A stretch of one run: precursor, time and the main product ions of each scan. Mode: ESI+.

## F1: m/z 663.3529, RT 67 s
336.021  98,
495.192  326,
496.131  163,
496.274  84,
549.234  137,
551.258  779,
552.212  253,
552.449  49,
559.993  84,
564.920  66,
568.623  67,
607.314  999,
608.298  212,
625.307  56

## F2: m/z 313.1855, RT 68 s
110.053  320,
156.084  377,
163.053  355,
186.959  999,
211.022  386,
257.126  405,
291.336  492,
291.887  423,
293.972  649,
294.175  281,
295.908  297,
296.270  406,
296.870  369,
297.090  436

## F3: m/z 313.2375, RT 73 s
103.122  435,
107.106  348,
109.115  940,
122.992  404,
181.032  256,
195.178  450,
201.203  345,
204.022  263,
210.053  338,
262.209  364,
293.164  278,
295.216  318,
296.094  999,
297.801  431

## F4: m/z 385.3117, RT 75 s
171.048  129,
226.019  157,
241.136  188,
255.095  137,
265.066  117,
271.140  120,
309.217  159,
320.338  159,
339.300  115,
349.253  262,
355.252  171,
367.238  999,
368.159  268,
369.113  134

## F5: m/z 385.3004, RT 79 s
185.044  95,
223.265  86,
241.107  91,
243.199  117,
256.082  95,
267.084  80,
271.080  84,
310.001  79,
331.240  123,
342.982  80,
355.245  114,
367.243  999,
368.237  100,
369.112  85

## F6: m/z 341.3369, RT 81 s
152.084  286,
165.128  894,
247.241  312,
263.141  441,
281.058  605,
299.084  262,
306.245  244,
306.772  394,
307.240  279,
308.303  332,
313.041  277,
322.006  999,
323.041  734,
324.139  998

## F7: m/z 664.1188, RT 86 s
495.162  106,
496.173  242,
497.215  77,
522.116  67,
549.258  168,
550.312  135,
551.224  788,
552.237  590,
552.765  75,
554.117  78,
607.262  999,
607.471  190,
608.367  313,
626.899  65

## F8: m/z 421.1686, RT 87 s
161.084  121,
195.006  999,
211.000  325,
266.932  79,
274.841  112,
339.945  151,
347.125  82,
376.834  109,
378.398  114,
384.148  74,
400.241  70,
401.955  86,
403.023  286,
404.431  77

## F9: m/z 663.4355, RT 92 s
336.216  61,
410.170  51,
495.272  155,
496.181  60,
551.277  639,
552.198  190,
552.370  65,
607.326  999,
607.753  53,
608.333  370,
608.482  58,
617.305  51,
628.889  89,
643.810  115

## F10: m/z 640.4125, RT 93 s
196.030  954,
246.983  510,
251.834  352,
332.094  665,
341.984  351,
359.022  476,
427.275  385,
494.888  382,
500.099  501,
535.085  364,
549.238  387,
621.021  327,
621.362  531,
622.039  999

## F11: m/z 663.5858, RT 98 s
336.085  142,
495.080  90,
495.270  164,
496.293  134,
549.207  207,
551.326  999,
552.291  337,
553.296  116,
599.980  140,
601.038  92,
602.005  119,
607.282  831,
608.302  258,
643.870  97

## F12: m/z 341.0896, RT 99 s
111.109  290,
205.993  410,
212.022  306,
213.022  429,
258.897  411,
265.088  388,
295.928  359,
320.947  999,
321.222  832,
322.243  305,
322.835  485,
323.233  388,
325.142  498,
329.056  717

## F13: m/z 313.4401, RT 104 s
159.084  391,
197.116  372,
239.163  517,
257.174  380,
262.053  375,
267.133  564,
268.084  291,
270.012  999,
277.158  557,
279.084  435,
293.968  215,
296.077  483,
297.022  398,
297.950  233

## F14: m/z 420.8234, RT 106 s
148.906  285,
192.884  99,
193.100  117,
195.029  999,
211.028  507,
215.209  120,
237.011  109,
294.803  112,
361.956  92,
387.049  141,
399.377  109,
401.072  252,
401.996  117,
403.005  204

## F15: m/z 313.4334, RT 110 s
137.147  228,
138.084  173,
150.178  210,
151.127  274,
155.959  358,
172.178  280,
201.053  262,
225.866  206,
229.116  171,
250.928  199,
257.235  289,
295.207  462,
296.194  999,
297.172  590

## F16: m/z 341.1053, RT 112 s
149.053  297,
195.047  365,
205.147  416,
216.272  409,
246.929  333,
247.152  400,
249.053  283,
266.304  292,
269.231  349,
295.977  392,
321.041  677,
322.065  999,
323.214  347,
329.038  534

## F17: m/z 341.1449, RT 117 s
109.095  330,
125.086  327,
137.147  353,
177.001  347,
225.897  323,
227.053  279,
237.084  280,
266.897  306,
282.340  426,
285.991  462,
306.991  997,
322.974  999,
323.815  706,
324.261  279

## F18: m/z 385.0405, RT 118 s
167.014  175,
211.077  149,
227.067  160,
241.038  138,
246.041  158,
253.106  234,
309.124  242,
349.076  237,
349.297  156,
355.061  217,
356.133  149,
357.347  190,
367.196  999,
368.188  257

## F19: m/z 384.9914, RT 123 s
175.082  142,
205.084  124,
225.242  115,
235.168  155,
237.129  179,
253.086  145,
259.208  123,
261.042  145,
281.959  139,
344.370  159,
365.237  131,
367.243  999,
368.143  182,
369.032  210

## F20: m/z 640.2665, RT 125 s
196.037  999,
214.139  304,
296.994  371,
427.292  333,
429.178  336,
472.022  335,
506.118  565,
527.364  326,
548.804  621,
568.242  581,
607.928  576,
620.580  406,
622.088  372,
622.898  334

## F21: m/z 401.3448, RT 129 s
220.991  60,
291.247  73,
324.987  78,
340.939  81,
343.133  88,
352.070  101,
356.994  91,
364.984  105,
373.095  87,
382.035  78,
383.020  999,
384.020  263,
384.869  79,
390.928  93

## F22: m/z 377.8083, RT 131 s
157.098  118,
159.081  94,
171.043  68,
233.008  159,
251.057  284,
253.140  81,
258.929  100,
293.244  65,
296.366  72,
300.964  133,
329.021  246,
342.997  77,
361.055  999,
362.335  84

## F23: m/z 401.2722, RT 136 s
159.147  62,
266.959  76,
313.181  63,
319.303  64,
322.973  140,
324.278  83,
339.111  91,
350.949  128,
351.997  85,
365.133  122,
372.965  64,
382.997  999,
384.057  164,
385.096  75

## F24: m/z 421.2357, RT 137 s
179.075  125,
193.053  208,
195.007  999,
211.017  376,
295.168  107,
361.046  130,
363.010  97,
365.228  140,
379.993  211,
385.071  123,
387.866  124,
402.155  144,
403.034  312,
418.043  121

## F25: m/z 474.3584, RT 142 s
367.996  528,
385.974  329,
386.961  175,
411.982  999,
412.985  806,
413.993  228,
414.950  159,
429.997  633,
431.038  247,
432.975  169,
437.913  151,
455.979  855,
456.960  879,
457.969  203

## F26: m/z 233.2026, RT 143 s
113.115  55,
171.147  295,
189.048  109,
191.013  999,
196.022  157,
212.959  46,
214.053  239

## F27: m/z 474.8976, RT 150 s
368.009  426,
386.006  277,
388.974  189,
412.011  999,
413.022  531,
413.998  153,
414.953  197,
430.007  456,
430.969  290,
432.974  225,
438.946  182,
455.956  679,
456.995  913,
458.010  229

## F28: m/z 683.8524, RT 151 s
455.986  44,
472.017  83,
473.985  999,
475.000  194,
495.188  42,
496.038  35,
546.419  35,
546.926  123,
547.222  214,
547.532  125,
547.908  36,
548.178  34,
665.928  66,
666.973  32

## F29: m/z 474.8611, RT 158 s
248.990  999,
368.005  438,
369.030  180,
386.010  394,
411.980  797,
412.990  589,
414.000  171,
415.033  154,
430.039  470,
430.951  313,
433.016  189,
455.949  797,
456.947  985,
457.922  261

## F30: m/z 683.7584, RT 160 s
210.055  88,
413.242  88,
441.065  145,
456.046  256,
456.882  164,
458.989  190,
473.973  999,
474.959  476,
546.960  204,
547.180  192,
547.357  126,
547.632  88,
548.400  105,
665.347  95

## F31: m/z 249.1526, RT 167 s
121.137  105,
150.053  75,
165.115  45,
177.178  90,
201.182  39,
206.959  191,
220.928  53,
229.179  156,
230.051  35,
230.964  999

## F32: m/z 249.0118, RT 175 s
128.084  520,
149.083  125,
166.900  494,
193.031  999,
203.147  224,
214.989  131,
220.991  363,
230.041  34,
230.743  211,
231.015  519,
233.116  264,
238.769  33

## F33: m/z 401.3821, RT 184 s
195.028  143,
208.982  166,
351.000  44,
381.995  50,
383.016  999,
384.029  202,
384.993  57

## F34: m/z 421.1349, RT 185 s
179.997  101,
192.989  99,
195.010  999,
196.001  101,
211.001  533,
211.972  49,
236.960  54,
332.147  36,
367.104  70,
385.050  151,
402.126  95,
402.740  44,
403.057  219,
404.054  150

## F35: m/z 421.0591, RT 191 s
180.039  57,
192.998  128,
195.040  999,
196.019  95,
208.980  81,
211.026  505,
211.972  106,
219.035  75,
251.071  66,
385.019  106,
400.992  49,
402.183  74,
403.014  273,
403.992  78

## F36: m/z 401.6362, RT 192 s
133.049  63,
179.949  108,
195.007  999,
209.026  447,
219.056  76,
313.176  91,
343.019  69,
353.142  57,
355.145  80,
357.075  72,
359.005  58,
381.968  76,
383.012  550,
385.011  231

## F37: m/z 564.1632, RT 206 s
275.954  65,
291.010  66,
305.030  147,
305.990  999,
306.887  122,
307.092  87,
322.994  338,
323.962  64,
349.990  204,
351.057  134,
368.005  116,
444.032  139,
487.995  118,
520.013  230

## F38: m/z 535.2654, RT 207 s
263.069  229,
277.059  740,
278.055  157,
309.118  134,
321.060  721,
339.068  150,
383.461  114,
384.722  109,
415.084  157,
429.170  117,
459.052  405,
460.044  169,
491.077  999,
492.101  143

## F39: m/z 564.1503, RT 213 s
290.984  133,
292.011  77,
305.007  197,
306.027  999,
307.000  264,
323.056  455,
323.998  123,
349.981  317,
350.987  140,
367.961  191,
395.945  56,
444.012  147,
487.981  172,
520.011  247

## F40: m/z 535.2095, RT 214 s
263.054  203,
277.079  823,
278.095  105,
321.093  644,
322.064  151,
339.017  174,
415.073  180,
429.150  152,
447.190  126,
459.112  419,
460.104  129,
491.113  999,
491.986  197,
517.040  163

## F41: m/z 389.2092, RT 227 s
194.028  39,
195.008  390,
196.013  49,
301.063  46,
327.069  71,
329.019  500,
330.018  75,
331.041  57,
343.005  79,
345.052  40,
347.045  166,
353.062  111,
371.030  999,
372.006  229

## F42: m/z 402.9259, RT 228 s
195.029  999,
196.030  88,
209.004  801,
329.080  86,
343.029  359,
344.033  88,
357.032  294,
357.973  65,
358.977  74,
361.037  185,
370.998  117,
383.004  224,
385.024  315,
386.037  67

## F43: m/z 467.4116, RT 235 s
297.069  236,
368.971  213,
403.010  220,
408.052  308,
423.244  906,
424.125  456,
424.897  287,
434.988  228,
448.055  355,
449.138  401,
449.956  999,
451.090  667,
451.429  238,
452.338  224

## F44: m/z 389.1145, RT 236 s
194.048  85,
195.029  513,
196.028  54,
327.072  89,
329.027  395,
330.043  64,
343.053  66,
345.047  119,
347.038  368,
348.044  58,
353.025  258,
369.004  105,
371.038  999,
372.054  176

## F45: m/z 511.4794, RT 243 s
273.037  458,
301.025  383,
318.106  292,
329.991  241,
342.148  270,
423.126  435,
449.983  347,
450.897  345,
467.158  999,
468.293  768,
490.115  231,
491.932  247,
492.145  256,
494.978  879

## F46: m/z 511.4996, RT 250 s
300.973  245,
318.091  245,
340.958  344,
343.007  434,
385.001  397,
397.061  256,
418.912  273,
422.003  274,
449.980  249,
450.924  360,
467.191  727,
492.061  681,
493.063  999,
495.027  904

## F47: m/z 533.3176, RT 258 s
177.070  456,
195.022  427,
215.055  282,
239.097  358,
283.123  379,
295.058  454,
427.164  249,
445.210  652,
489.227  275,
490.002  999,
490.966  233,
514.058  453,
515.117  773,
516.127  300

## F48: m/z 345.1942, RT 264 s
267.068  36,
271.020  61,
285.015  252,
286.125  55,
295.033  157,
299.040  189,
302.024  657,
303.032  592,
304.037  87,
313.024  214,
314.057  52,
327.054  999,
328.042  217,
329.985  113

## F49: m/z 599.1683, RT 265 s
209.024  286,
371.946  270,
387.981  468,
389.037  474,
403.055  266,
403.995  680,
405.089  339,
449.243  243,
538.055  330,
555.172  366,
566.990  407,
580.049  999,
581.165  621,
581.960  235

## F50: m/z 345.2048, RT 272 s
257.009  64,
285.059  229,
286.075  76,
294.960  123,
299.046  215,
301.047  60,
302.047  578,
303.041  581,
304.011  79,
308.951  61,
313.025  262,
314.005  123,
327.017  999,
327.998  199

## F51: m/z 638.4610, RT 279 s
233.051  126,
373.091  56,
394.953  39,
427.035  234,
601.051  35,
605.021  169,
606.065  59,
619.050  156,
620.089  89,
621.254  999,
622.220  206

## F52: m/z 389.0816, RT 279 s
195.052  265,
221.069  63,
303.044  120,
304.071  51,
317.071  137,
329.069  130,
343.064  170,
344.050  53,
347.082  488,
348.091  78,
353.084  94,
361.052  60,
371.082  999,
372.076  249

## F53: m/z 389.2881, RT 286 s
195.031  287,
221.082  40,
303.055  132,
317.057  78,
329.047  181,
330.081  40,
343.095  156,
347.048  437,
348.061  68,
353.084  76,
361.099  63,
371.077  999,
372.048  212,
373.047  69

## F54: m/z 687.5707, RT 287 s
469.986  128,
600.072  201,
625.263  150,
642.023  107,
643.074  101,
652.050  146,
652.876  127,
653.911  132,
658.077  148,
667.973  386,
668.204  108,
669.110  999,
670.107  284,
670.985  246

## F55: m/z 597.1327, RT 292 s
192.988  716,
195.023  100,
353.002  108,
355.033  477,
356.044  208,
367.032  200,
371.037  221,
385.018  510,
387.060  256,
403.064  943,
404.054  144,
565.007  999,
566.016  178,
579.023  161

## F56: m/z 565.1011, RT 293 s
193.016  194,
195.066  87,
309.074  77,
327.071  308,
328.069  74,
343.063  108,
355.036  999,
356.023  198,
371.036  273,
385.049  71,
521.078  78,
525.073  97,
547.073  179,
549.051  107

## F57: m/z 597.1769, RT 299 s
193.013  929,
194.065  117,
195.037  150,
355.040  542,
367.045  190,
371.064  222,
385.065  705,
386.072  174,
387.057  247,
403.080  999,
564.992  986,
565.987  230,
577.043  212,
579.039  238

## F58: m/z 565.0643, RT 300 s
193.029  181,
195.086  64,
309.113  67,
327.074  228,
328.059  65,
343.042  131,
355.048  999,
356.010  141,
371.059  241,
385.065  55,
387.033  70,
521.046  60,
547.044  197,
548.040  58

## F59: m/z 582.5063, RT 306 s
195.052  57,
342.995  34,
355.079  83,
371.032  125,
387.043  189,
503.080  80,
504.054  47,
521.099  999,
522.083  307,
523.098  47,
563.053  128,
564.063  40,
564.973  54

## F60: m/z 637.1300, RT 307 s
232.973  982,
394.982  107,
409.064  92,
411.082  95,
425.055  101,
426.022  167,
427.039  952,
428.049  174,
605.018  999,
605.971  193,
616.988  132,
618.978  273,
620.013  128,
621.200  307

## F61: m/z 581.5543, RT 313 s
195.013  256,
297.029  192,
325.062  136,
343.053  391,
355.045  601,
356.052  182,
371.045  228,
387.030  503,
389.017  124,
503.092  140,
521.067  999,
522.064  235,
562.702  129,
563.037  372

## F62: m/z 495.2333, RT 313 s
313.067  138,
369.066  250,
393.059  568,
394.063  118,
407.094  85,
419.053  434,
420.048  92,
449.081  105,
450.042  52,
453.062  577,
454.031  111,
477.052  999,
478.070  235,
479.079  75

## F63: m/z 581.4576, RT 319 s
195.030  159,
297.040  148,
313.033  154,
325.034  115,
343.033  321,
344.063  86,
355.053  300,
356.101  90,
359.044  88,
387.038  313,
503.053  128,
521.114  999,
522.061  270,
563.008  424

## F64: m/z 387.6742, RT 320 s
195.062  92,
309.042  104,
323.070  60,
327.090  82,
341.075  115,
343.090  61,
345.080  937,
346.084  215,
347.058  80,
351.037  104,
355.083  49,
369.069  999,
370.084  177,
371.033  170

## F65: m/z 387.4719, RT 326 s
209.026  63,
309.073  99,
319.074  80,
323.089  90,
326.107  47,
327.100  113,
341.035  142,
345.076  886,
346.063  172,
347.051  87,
351.028  181,
369.079  999,
370.073  223,
371.020  207

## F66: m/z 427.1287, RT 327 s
215.026  42,
303.076  36,
391.003  109,
409.036  999,
410.028  193,
411.035  57

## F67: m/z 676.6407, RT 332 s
292.114  116,
318.071  999,
319.076  199,
349.096  82,
367.186  564,
368.128  176,
372.014  152,
373.043  84,
385.166  480,
386.130  132,
470.186  86,
488.186  288,
646.191  228,
658.276  184

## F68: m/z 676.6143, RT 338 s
318.064  999,
319.066  189,
367.152  523,
368.157  108,
372.109  128,
385.138  391,
386.121  123,
488.222  160,
489.225  87,
630.171  486,
631.188  407,
646.219  286,
658.198  173,
659.160  87

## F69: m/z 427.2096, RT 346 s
214.977  84,
303.015  118,
367.019  48,
379.962  86,
380.135  46,
381.100  95,
384.902  63,
391.035  74,
396.115  43,
407.222  50,
408.033  141,
409.043  999,
410.032  274,
411.061  63

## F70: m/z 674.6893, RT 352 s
292.054  163,
318.065  999,
319.060  239,
321.165  51,
347.123  87,
365.149  271,
366.191  51,
372.059  49,
383.131  668,
384.106  153,
486.170  183,
487.207  51,
504.179  131,
656.194  55

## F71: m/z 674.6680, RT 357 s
292.107  156,
293.078  76,
294.083  79,
318.067  999,
319.021  102,
321.132  78,
365.128  243,
366.105  52,
372.130  72,
383.140  537,
384.171  161,
486.225  136,
504.151  51,
656.201  60

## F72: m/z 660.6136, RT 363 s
292.106  108,
318.085  639,
319.046  144,
369.175  999,
370.185  232,
372.066  61,
472.187  73,
490.206  151

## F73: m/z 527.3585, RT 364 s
235.058  122,
263.187  134,
265.138  875,
385.044  129,
387.057  123,
410.048  257,
481.090  134,
482.139  117,
485.085  157,
493.090  121,
508.007  235,
509.123  289,
510.106  180,
511.122  999

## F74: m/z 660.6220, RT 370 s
292.077  74,
318.083  706,
319.056  130,
369.148  999,
370.198  313,
372.091  89,
472.209  69,
490.245  195,
491.267  44,
641.027  145,
642.058  103,
643.018  81,
644.022  81,
644.258  63

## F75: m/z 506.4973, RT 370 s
173.024  144,
202.021  286,
293.080  100,
321.045  170,
331.121  118,
337.134  176,
339.155  131,
349.117  206,
367.134  999,
368.141  216,
385.156  222,
416.979  94,
488.146  403,
489.139  169

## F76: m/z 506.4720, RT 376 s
202.005  230,
321.174  191,
349.216  316,
350.102  140,
367.173  999,
368.079  137,
385.143  316,
416.909  172,
469.055  165,
472.977  305,
487.105  558,
488.195  534,
489.195  740,
490.146  191

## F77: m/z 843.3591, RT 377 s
433.016  999,
481.078  260,
649.122  266,
778.080  331,
778.981  255,
780.043  163,
781.057  140,
805.046  156,
809.104  236,
811.098  152,
823.104  478,
824.044  196,
825.091  438,
826.100  197

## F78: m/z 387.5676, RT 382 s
166.986  73,
181.007  44,
208.994  149,
219.039  916,
220.046  190,
221.042  61,
309.041  239,
310.059  64,
331.092  76,
341.070  173,
342.056  41,
359.062  999,
360.045  191,
369.019  46

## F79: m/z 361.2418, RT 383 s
315.038  41,
328.088  41,
343.053  107,
346.019  999,
347.005  193

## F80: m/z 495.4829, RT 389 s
261.090  559,
262.045  114,
263.051  77,
275.066  999,
276.067  206,
288.135  61,
302.095  62,
330.045  795,
331.050  239,
432.133  64,
460.118  126,
477.149  821,
478.154  136,
479.121  145

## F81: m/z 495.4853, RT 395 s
261.060  823,
262.077  166,
263.087  107,
275.107  999,
276.061  248,
330.084  961,
331.062  199,
390.297  115,
418.157  162,
435.098  148,
445.048  126,
477.124  839,
478.133  202,
479.205  113

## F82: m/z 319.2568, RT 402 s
165.037  326,
166.044  35,
181.009  999,
182.041  68,
219.003  32,
251.049  166,
252.088  38,
286.998  161

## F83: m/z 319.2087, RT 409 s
165.052  391,
181.013  999,
182.023  46,
221.023  127,
251.044  273,
252.019  41,
287.049  82,
301.040  141

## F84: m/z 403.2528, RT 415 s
195.037  413,
196.020  33,
208.078  117,
209.006  999,
210.016  92,
361.059  79,
385.055  88

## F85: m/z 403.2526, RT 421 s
195.031  427,
196.031  46,
207.011  37,
208.079  128,
208.981  999,
209.984  147,
343.052  30,
359.076  50,
361.053  82,
383.067  76,
384.087  57,
385.054  106,
386.089  35

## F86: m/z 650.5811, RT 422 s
574.216  999,
575.195  322,
576.204  35,
586.243  34,
604.248  212,
605.266  123,
606.224  33,
614.192  70,
615.230  34,
632.247  471,
633.186  138,
634.238  34

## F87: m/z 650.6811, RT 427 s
566.229  212,
573.232  40,
574.213  999,
575.190  460,
576.222  57,
604.233  263,
605.241  104,
614.255  98,
615.275  88,
618.241  50,
631.194  119,
632.246  555,
633.195  233,
634.265  135

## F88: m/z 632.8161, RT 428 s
530.183  95,
534.172  189,
545.178  91,
546.158  860,
547.161  514,
548.176  431,
558.224  147,
574.167  147,
604.231  753,
605.269  236,
613.252  152,
614.229  595,
615.227  999,
616.210  480

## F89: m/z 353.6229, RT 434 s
165.025  624,
166.010  35,
214.948  999,
215.990  90,
216.979  204,
285.023  812,
286.022  103,
286.981  170,
293.014  53,
320.993  237,
322.979  40

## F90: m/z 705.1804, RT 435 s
214.949  60,
285.091  113,
320.967  40,
353.016  999,
354.019  114

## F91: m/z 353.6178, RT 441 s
165.036  726,
166.034  61,
214.974  999,
216.012  95,
216.961  224,
285.021  756,
285.993  120,
287.027  235,
311.046  43,
320.979  232,
322.017  42,
323.008  58

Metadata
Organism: Fungi
MS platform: amaZon X
Study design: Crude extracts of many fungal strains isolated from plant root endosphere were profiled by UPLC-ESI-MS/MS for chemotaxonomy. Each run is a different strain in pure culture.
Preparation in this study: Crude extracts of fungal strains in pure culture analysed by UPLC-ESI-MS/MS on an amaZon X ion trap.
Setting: root endosphere isolate
Method: UPLC-ESI-MS/MS, amaZon X
Material: crude extract of pure fungal culture
Dataset: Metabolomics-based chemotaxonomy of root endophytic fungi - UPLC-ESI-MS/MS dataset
